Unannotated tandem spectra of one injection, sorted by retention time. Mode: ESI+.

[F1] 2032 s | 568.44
133.086; 6%,
157.122; 8%,
175.133; 13%,
227.200; 42%,
228.205; 5%,
255.232; 100%,
256.235; 21%,
269.247; 8%

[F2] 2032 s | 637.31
133.086; 17%,
135.081; 6%,
147.117; 7%,
149.023; 5%,
157.122; 9%,
169.026; 6%,
175.133; 19%,
177.112; 5%,
227.201; 6%,
233.175; 9%,
239.047; 7%,
239.107; 37%,
240.110; 8%,
255.232; 29%,
295.169; 8%,
299.062; 19%,
300.062; 5%,
307.263; 11%,
337.024; 45%,
338.027; 6%,
362.138; 4%,
393.086; 45%,
394.090; 7%,
469.118; 29%,
470.121; 8%,
525.181; 100%,
526.184; 31%,
527.187; 5%,
581.243; 90%,
582.247; 34%,
583.250; 6%

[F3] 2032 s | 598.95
133.086; 14%,
157.122; 18%,
175.133; 38%,
227.201; 10%,
233.175; 16%,
255.232; 100%,
256.235; 33%,
257.238; 4%,
299.062; 12%,
307.264; 6%,
447.292; 5%,
505.338; 5%,
563.377; 4%

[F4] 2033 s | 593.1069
125.000; 6%,
133.086; 12%,
157.122; 34%,
159.138; 7%,
169.026; 5%,
173.117; 4%,
175.133; 68%,
176.136; 6%,
233.174; 28%,
239.095; 5%,
251.185; 5%,
255.232; 100%,
285.009; 18%,
286.010; 5%,
291.217; 6%,
299.062; 13%,
307.262; 5%,
309.227; 6%,
355.070; 7%,
473.182; 8%

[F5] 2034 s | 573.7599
125.000; 13%,
133.086; 39%,
157.122; 48%,
158.126; 4%,
159.137; 6%,
169.026; 6%,
175.133; 100%,
176.136; 6%,
177.113; 7%,
227.201; 19%,
233.175; 35%,
234.177; 5%,
285.241; 5%,
299.061; 19%,
307.262; 14%,
309.226; 4%,
309.279; 6%,
329.005; 5%,
358.196; 4%,
367.269; 5%,
425.315; 5%,
431.154; 21%,
432.159; 6%,
447.292; 5%,
449.166; 16%

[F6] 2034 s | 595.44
133.086; 6%,
157.122; 12%,
175.133; 25%,
227.200; 5%,
233.175; 7%,
255.232; 100%,
256.235; 18%,
285.009; 10%,
299.062; 10%,
355.071; 5%

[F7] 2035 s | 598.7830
133.086; 14%,
137.107; 5%,
157.122; 29%,
159.138; 7%,
173.117; 6%,
175.133; 68%,
176.136; 7%,
227.200; 7%,
233.175; 33%,
255.232; 100%,
256.235; 26%,
291.216; 6%,
299.061; 11%,
309.227; 5%,
389.249; 5%,
425.310; 5%,
447.294; 7%,
505.334; 5%,
563.377; 7%

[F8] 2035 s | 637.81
133.086; 9%,
147.117; 6%,
157.122; 5%,
175.133; 11%,
233.174; 5%,
239.047; 7%,
239.107; 22%,
240.110; 5%,
255.232; 20%,
295.169; 5%,
299.061; 9%,
307.262; 6%,
337.024; 45%,
338.027; 6%,
393.086; 43%,
394.089; 9%,
469.118; 28%,
470.121; 7%,
525.180; 100%,
526.184; 33%,
527.185; 6%,
581.243; 89%,
582.247; 34%,
583.249; 7%

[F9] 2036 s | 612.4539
157.122; 11%,
175.133; 28%,
227.200; 8%,
233.175; 11%,
255.232; 100%,
256.235; 18%

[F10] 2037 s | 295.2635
55.055; 24%,
55.935; 15%,
57.071; 39%,
67.055; 45%,
69.071; 76%,
71.086; 23%,
72.938; 20%,
81.071; 92%,
83.086; 68%,
90.948; 26%,
93.070; 30%,
95.086; 100%,
97.065; 16%,
97.102; 54%,
107.086; 28%,
109.102; 67%,
111.117; 16%,
119.086; 24%,
121.101; 32%,
123.117; 35%,
130.979; 46%,
132.958; 33%,
132.995; 16%,
133.101; 35%,
135.117; 29%,
147.117; 25%,
148.990; 61%,
149.133; 23%,
150.969; 33%,
151.005; 15%,
161.132; 22%,
175.005; 39%,
193.016; 58%,
245.226; 21%,
253.880; 23%,
283.030; 29%

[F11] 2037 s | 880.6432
125.000; 59%,
133.086; 59%,
149.023; 25%,
155.107; 4%,
157.122; 59%,
158.126; 4%,
159.138; 16%,
167.070; 8%,
169.026; 45%,
169.101; 8%,
173.060; 18%,
173.117; 8%,
175.075; 11%,
175.133; 100%,
176.136; 10%,
177.112; 12%,
179.107; 4%,
195.081; 4%,
213.052; 11%,
217.087; 8%,
227.200; 5%,
233.174; 30%,
251.185; 4%,
257.079; 4%,
285.009; 10%,
299.062; 47%,
300.061; 15%,
301.058; 4%,
307.263; 13%

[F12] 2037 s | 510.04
171.138; 11%,
184.073; 35%,
255.232; 100%,
256.235; 18%

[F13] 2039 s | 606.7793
133.086; 35%,
157.122; 48%,
158.126; 6%,
159.138; 9%,
169.026; 9%,
175.133; 100%,
176.136; 4%,
215.164; 5%,
233.175; 26%,
291.218; 5%,
299.062; 9%,
307.263; 21%,
308.266; 5%,
420.930; 6%,
532.364; 5%,
564.490; 17%

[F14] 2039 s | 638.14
133.086; 12%,
135.081; 7%,
147.117; 6%,
157.122; 12%,
175.133; 26%,
233.175; 12%,
239.047; 7%,
239.107; 48%,
240.110; 11%,
255.232; 15%,
264.066; 5%,
295.169; 11%,
296.175; 4%,
299.061; 13%,
307.263; 8%,
337.023; 44%,
338.027; 5%,
393.086; 45%,
394.090; 8%,
469.117; 28%,
470.121; 8%,
525.180; 100%,
526.184; 34%,
527.186; 6%,
581.243; 87%,
582.247; 35%,
583.249; 9%

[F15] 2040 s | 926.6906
133.086; 33%,
149.023; 9%,
157.122; 49%,
159.138; 13%,
167.070; 6%,
169.026; 11%,
169.101; 5%,
173.060; 14%,
173.117; 5%,
175.076; 6%,
175.133; 100%,
176.136; 9%,
177.113; 5%,
227.200; 7%,
233.175; 33%,
234.178; 6%,
251.185; 6%,
259.169; 5%,
285.008; 6%,
291.216; 7%,
299.062; 20%,
300.062; 8%,
301.059; 7%,
307.263; 7%,
309.226; 7%,
367.268; 7%,
505.334; 6%,
581.239; 9%,
621.417; 7%,
679.458; 6%,
737.502; 9%,
795.545; 9%,
853.584; 7%

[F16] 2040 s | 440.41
95.084; 12%,
102.090; 6%,
109.100; 10%,
113.058; 10%,
123.115; 14%,
124.998; 9%,
133.084; 12%,
137.131; 16%,
149.023; 7%,
169.026; 7%,
227.200; 15%,
283.263; 34%,
284.267; 8%,
300.289; 18%,
301.292; 5%,
340.321; 100%,
341.324; 25%,
440.412; 47%

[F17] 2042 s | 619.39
133.086; 11%,
135.081; 13%,
157.122; 45%,
158.126; 4%,
159.138; 11%,
175.133; 100%,
176.136; 11%,
233.175; 44%,
239.107; 72%,
240.110; 16%,
251.186; 5%,
281.153; 12%,
291.217; 11%,
295.169; 14%,
299.061; 8%,
307.262; 7%,
309.227; 8%,
367.267; 5%,
389.250; 8%,
447.291; 10%,
505.333; 12%,
563.378; 15%,
617.426; 5%

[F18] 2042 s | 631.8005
133.086; 23%,
149.023; 6%,
157.122; 43%,
158.126; 5%,
159.139; 8%,
173.059; 5%,
173.072; 5%,
173.117; 4%,
174.072; 5%,
175.075; 6%,
175.133; 100%,
176.136; 10%,
177.113; 5%,
227.201; 24%,
228.204; 11%,
231.114; 4%,
232.113; 5%,
233.175; 36%,
234.178; 5%,
251.186; 4%,
264.066; 8%,
285.010; 6%,
291.216; 6%,
299.062; 32%,
300.062; 7%,
301.059; 5%,
304.096; 6%,
307.263; 16%,
309.226; 6%,
355.070; 6%,
362.137; 11%,
363.145; 5%,
367.268; 7%,
500.410; 4%,
563.377; 5%

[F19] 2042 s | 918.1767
133.086; 28%,
157.122; 62%,
158.126; 4%,
159.138; 15%,
173.060; 4%,
175.075; 5%,
175.133; 100%,
176.136; 6%,
233.175; 37%,
251.185; 6%,
299.062; 18%,
307.261; 5%,
525.180; 5%,
581.239; 14%,
582.251; 6%,
774.337; 5%

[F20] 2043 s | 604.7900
125.000; 7%,
133.086; 13%,
157.122; 42%,
173.118; 7%,
175.133; 100%,
233.174; 26%,
299.062; 21%,
307.262; 19%,
429.068; 5%,
487.227; 5%,
588.521; 8%

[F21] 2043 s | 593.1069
125.000; 10%,
133.086; 14%,
157.122; 33%,
159.138; 7%,
169.026; 7%,
175.133; 72%,
176.136; 6%,
233.175; 28%,
239.095; 9%,
251.185; 4%,
255.232; 100%,
285.010; 36%,
286.009; 8%,
291.215; 7%,
299.061; 24%,
300.062; 5%,
307.262; 6%,
309.227; 6%,
355.068; 15%,
356.071; 6%,
418.994; 5%,
473.182; 11%

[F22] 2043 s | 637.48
133.086; 7%,
135.081; 6%,
147.117; 6%,
157.122; 8%,
175.133; 18%,
233.175; 9%,
239.047; 8%,
239.106; 32%,
240.110; 6%,
255.232; 5%,
295.169; 7%,
299.061; 7%,
307.262; 4%,
337.023; 41%,
338.027; 6%,
393.086; 44%,
394.089; 7%,
469.118; 28%,
470.120; 7%,
525.180; 100%,
526.183; 31%,
527.187; 6%,
581.243; 86%,
582.246; 34%,
583.250; 6%

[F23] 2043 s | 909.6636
133.086; 33%,
157.122; 62%,
159.138; 5%,
173.060; 10%,
173.117; 5%,
175.075; 4%,
175.133; 100%,
176.137; 4%,
233.175; 27%,
299.061; 38%,
300.062; 7%,
307.262; 5%,
309.225; 7%,
460.430; 4%,
581.244; 5%,
613.436; 5%,
640.654; 5%,
762.031; 5%

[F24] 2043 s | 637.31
133.086; 8%,
135.081; 5%,
147.117; 5%,
157.122; 9%,
175.133; 21%,
233.175; 8%,
239.047; 7%,
239.107; 37%,
240.110; 8%,
255.232; 5%,
295.169; 9%,
299.062; 8%,
307.262; 4%,
337.023; 43%,
338.027; 5%,
393.086; 41%,
394.089; 8%,
469.117; 29%,
470.121; 6%,
525.180; 100%,
526.184; 32%,
527.185; 5%,
581.243; 86%,
582.246; 33%,
583.249; 6%

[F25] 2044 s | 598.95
133.086; 17%,
157.122; 26%,
159.138; 5%,
175.133; 59%,
176.136; 6%,
177.112; 4%,
227.201; 10%,
233.175; 30%,
255.232; 100%,
256.235; 23%,
257.237; 4%,
291.216; 5%,
299.061; 15%,
300.062; 5%,
307.263; 9%,
309.227; 4%,
367.269; 6%,
425.312; 4%,
447.293; 5%,
505.330; 6%,
563.376; 5%

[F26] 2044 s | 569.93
133.086; 8%,
157.122; 5%,
175.133; 10%,
227.200; 29%,
228.204; 6%,
255.232; 100%,
256.235; 21%,
269.247; 6%,
299.061; 5%

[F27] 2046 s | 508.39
117.091; 6%,
125.000; 13%,
133.086; 7%,
169.026; 6%,
171.138; 75%,
172.141; 9%,
184.073; 100%,
227.200; 6%,
255.232; 86%,
492.342; 5%

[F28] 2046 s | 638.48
133.086; 9%,
135.081; 5%,
147.117; 7%,
157.122; 17%,
175.133; 31%,
233.175; 15%,
239.047; 8%,
239.107; 39%,
240.110; 9%,
255.232; 6%,
281.152; 4%,
295.169; 8%,
299.061; 9%,
307.263; 6%,
337.023; 48%,
338.027; 6%,
393.086; 44%,
394.089; 8%,
447.295; 4%,
469.117; 29%,
470.121; 9%,
505.334; 4%,
525.180; 100%,
526.184; 34%,
527.186; 7%,
581.243; 79%,
582.246; 35%,
583.251; 8%,
621.416; 4%

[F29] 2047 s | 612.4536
157.122; 47%,
159.138; 9%,
175.133; 89%,
176.136; 10%,
227.200; 25%,
233.175; 42%,
251.186; 6%,
255.232; 100%,
256.235; 17%,
291.216; 6%,
299.061; 7%

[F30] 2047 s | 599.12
133.086; 28%,
157.122; 17%,
175.133; 46%,
177.112; 7%,
219.173; 5%,
227.200; 22%,
233.174; 22%,
255.232; 100%,
256.235; 29%,
299.061; 34%,
300.062; 9%,
301.059; 7%,
307.263; 13%,
313.273; 7%,
340.321; 5%,
447.292; 8%,
505.331; 9%,
563.377; 7%

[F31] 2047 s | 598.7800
133.086; 18%,
157.122; 24%,
159.138; 6%,
171.138; 5%,
173.117; 5%,
175.133; 62%,
176.136; 5%,
227.201; 17%,
233.175; 24%,
251.185; 4%,
255.232; 100%,
256.235; 26%,
291.215; 7%,
299.062; 18%,
300.062; 5%,
307.263; 7%,
309.228; 6%,
313.274; 4%,
367.269; 5%,
447.291; 5%,
563.375; 6%

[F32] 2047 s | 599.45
133.086; 21%,
137.107; 4%,
157.122; 34%,
158.126; 4%,
159.138; 9%,
173.118; 4%,
175.133; 76%,
176.136; 7%,
177.112; 5%,
215.164; 4%,
219.175; 4%,
227.200; 10%,
233.175; 34%,
251.185; 6%,
255.232; 100%,
256.235; 20%,
283.263; 4%,
291.216; 8%,
299.061; 23%,
300.062; 7%,
301.059; 5%,
307.263; 8%,
309.226; 6%,
367.269; 8%,
389.251; 6%,
425.310; 4%,
447.293; 8%,
505.338; 7%,
563.378; 7%

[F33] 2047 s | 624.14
133.086; 25%,
157.122; 44%,
159.138; 12%,
171.138; 66%,
172.141; 8%,
173.072; 11%,
174.072; 15%,
175.133; 100%,
177.112; 5%,
199.169; 70%,
200.172; 9%,
202.093; 5%,
203.093; 12%,
227.201; 5%,
231.113; 9%,
232.113; 8%,
233.174; 31%,
251.184; 5%,
255.232; 34%,
264.064; 15%,
299.061; 28%,
300.063; 5%,
304.097; 13%,
305.101; 8%,
307.263; 12%,
309.227; 8%,
362.140; 23%,
363.143; 10%,
420.182; 9%,
421.184; 5%,
538.257; 18%,
539.265; 8%,
563.375; 4%,
565.247; 9%

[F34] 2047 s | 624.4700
133.086; 27%,
155.078; 8%,
157.122; 43%,
159.138; 9%,
171.138; 58%,
172.141; 9%,
173.071; 9%,
174.072; 11%,
175.133; 100%,
176.136; 9%,
199.169; 72%,
200.173; 9%,
202.093; 5%,
203.093; 5%,
233.174; 41%,
255.232; 23%,
264.065; 18%,
291.215; 8%,
299.061; 23%,
300.060; 8%,
304.096; 13%,
307.262; 11%,
309.226; 8%,
362.138; 20%,
420.181; 5%,
447.291; 11%,
505.338; 5%,
538.256; 11%,
565.241; 8%,
621.419; 4%

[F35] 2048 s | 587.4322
123.117; 5%,
125.000; 10%,
133.086; 42%,
157.122; 48%,
159.138; 5%,
169.026; 10%,
175.075; 10%,
175.133; 100%,
176.137; 5%,
177.112; 5%,
199.169; 10%,
213.054; 5%,
219.100; 5%,
225.792; 4%,
227.201; 81%,
228.204; 49%,
233.174; 31%,
251.186; 5%,
299.061; 33%,
300.061; 11%,
305.985; 5%,
307.263; 23%,
313.271; 9%,
316.326; 5%,
358.941; 5%,
363.142; 6%,
385.229; 5%,
575.030; 7%

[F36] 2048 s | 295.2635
55.055; 26%,
57.071; 45%,
67.055; 41%,
69.071; 85%,
71.086; 25%,
81.071; 95%,
83.086; 69%,
90.948; 24%,
93.070; 28%,
95.086; 100%,
97.065; 17%,
97.102; 58%,
105.070; 20%,
107.086; 27%,
109.102; 69%,
111.117; 21%,
119.086; 27%,
121.101; 39%,
123.117; 32%,
130.979; 35%,
132.958; 34%,
133.101; 33%,
135.117; 28%,
137.133; 16%,
147.117; 29%,
148.990; 50%,
149.133; 23%,
150.969; 38%,
161.133; 23%,
163.148; 17%,
175.005; 40%,
175.148; 17%,
193.016; 62%,
245.226; 23%,
253.880; 36%,
283.030; 26%

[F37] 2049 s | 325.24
98.985; 100%,
119.086; 15%,
174.992; 13%

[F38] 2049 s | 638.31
133.086; 8%,
135.081; 5%,
147.117; 6%,
157.122; 14%,
175.133; 30%,
233.175; 15%,
239.047; 7%,
239.107; 33%,
240.110; 8%,
255.232; 5%,
295.169; 9%,
296.174; 4%,
299.061; 8%,
307.263; 5%,
337.023; 49%,
338.027; 7%,
393.086; 46%,
394.089; 9%,
447.292; 5%,
469.117; 32%,
470.121; 8%,
505.334; 5%,
525.180; 100%,
526.184; 33%,
527.187; 7%,
563.376; 5%,
581.243; 87%,
582.246; 34%,
583.250; 8%,
621.418; 4%

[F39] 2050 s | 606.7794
133.086; 23%,
157.122; 48%,
159.138; 5%,
169.026; 4%,
171.138; 30%,
175.074; 4%,
175.133; 100%,
176.137; 6%,
177.112; 6%,
199.169; 29%,
231.925; 4%,
233.175; 25%,
299.063; 16%,
307.262; 7%,
505.413; 18%,
529.662; 5%,
564.487; 21%

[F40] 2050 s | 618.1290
133.086; 12%,
134.073; 6%,
135.080; 13%,
157.122; 39%,
159.138; 8%,
173.117; 5%,
175.133; 87%,
176.136; 9%,
215.163; 6%,
233.174; 39%,
234.178; 7%,
239.106; 100%,
240.109; 12%,
241.122; 4%,
251.185; 7%,
281.152; 11%,
291.216; 8%,
295.169; 19%,
296.175; 8%,
299.061; 11%,
307.262; 7%,
309.227; 6%,
367.268; 7%,
389.249; 7%,
425.310; 5%,
447.291; 9%,
505.335; 7%,
563.376; 5%

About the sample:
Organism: Theonella swinhoei
Acquired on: Q Exactive
Preparation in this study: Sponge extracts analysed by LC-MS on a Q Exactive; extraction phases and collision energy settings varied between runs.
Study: Theonella swinhoei (white chemotype)
